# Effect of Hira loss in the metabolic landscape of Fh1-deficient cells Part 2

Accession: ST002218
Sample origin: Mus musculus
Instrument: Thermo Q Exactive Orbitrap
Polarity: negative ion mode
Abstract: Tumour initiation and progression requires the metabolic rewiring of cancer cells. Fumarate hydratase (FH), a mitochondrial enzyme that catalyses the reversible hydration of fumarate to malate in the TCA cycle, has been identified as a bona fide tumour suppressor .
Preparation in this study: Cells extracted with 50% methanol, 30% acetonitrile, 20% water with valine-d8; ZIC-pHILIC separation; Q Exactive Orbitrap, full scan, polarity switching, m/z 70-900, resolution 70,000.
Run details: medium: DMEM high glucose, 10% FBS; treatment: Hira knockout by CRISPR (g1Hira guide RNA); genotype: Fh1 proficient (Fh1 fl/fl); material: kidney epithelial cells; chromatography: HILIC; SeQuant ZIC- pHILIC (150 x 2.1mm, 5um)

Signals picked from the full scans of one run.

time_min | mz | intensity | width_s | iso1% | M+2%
10.97 | 361.102 | 2.2e5 | 6 | - | -
10.97 | 543.115 | 2.2e5 | 11 | - | -
10.97 | 315.069 | 1.4e5 | 6 | - | -
10.97 | 317.057 | 1.4e5 | 6 | - | -
10.97 | 188.963 | 1.4e5 | 7 | - | -
10.97 | 103.053 | 6.8e4 | 7 | - | -
10.99 | 275.089 | 9.3e5 | 10 | 14 | -
10.99 | 244.023 | 3.1e5 | 9 | - | -
10.99 | 497.095 | 2.0e5 | 12 | - | -
10.99 | 657.125 | 1.7e5 | 10 | - | -
10.99 | 102.052 | 1.6e5 | 5 | - | -
10.99 | 177.092 | 1.4e5 | 80 | - | -
10.99 | 103.015 | 1.3e5 | 41 | - | -
10.99 | 434.088 | 1.3e5 | 9 | - | -
10.99 | 338.067 | 1.1e5 | 15 | - | -
11.01 | 357.134 | 9.2e5 | 11 | 14 | -
11.01 | 168.028 | 8.7e5 | 12 | - | -
11.01 | 517.165 | 4.4e5 | 22 | - | -
11.01 | 129.019 | 4.2e5 | 15 | - | -
11.01 | 248.078 | 2.3e5 | 7 | - | -
11.01 | 260.024 | 2.2e5 | 7 | - | -
11.01 | 335.076 | 2.2e5 | 9 | - | -
11.01 | 526.169 | 1.1e5 | 9 | - | -
11.03 | 475.113 | 5.8e5 | 14 | 17 | -
11.03 | 337.064 | 2.2e5 | 10 | - | -
11.03 | 539.147 | 1.9e5 | 10 | - | -
11.03 | 137.001 | 1.2e5 | 7 | - | -
11.03 | 331.056 | 8.9e4 | 6 | - | -
11.05 | 73.030 | 8.8e5 | 10 | - | -
11.05 | 554.178 | 2.8e5 | 6 | - | -
11.05 | 576.160 | 2.2e5 | 5 | - | -
11.05 | 426.036 | 1.7e5 | 9 | - | -
11.05 | 78.959 | 1.7e5 | 11 | - | -
11.05 | 144.067 | 1.3e5 | 12 | - | -
11.05 | 71.014 | 1.3e5 | 9 | - | -
11.05 | 219.185 | 1.2e5 | 44 | - | -
11.05 | 266.005 | 1.1e5 | 11 | - | -
11.05 | 183.103 | 7.8e4 | 27 | - | -
11.07 | 307.115 | 2.5e5 | 10 | - | -
11.07 | 187.072 | 2.4e5 | 7 | - | -
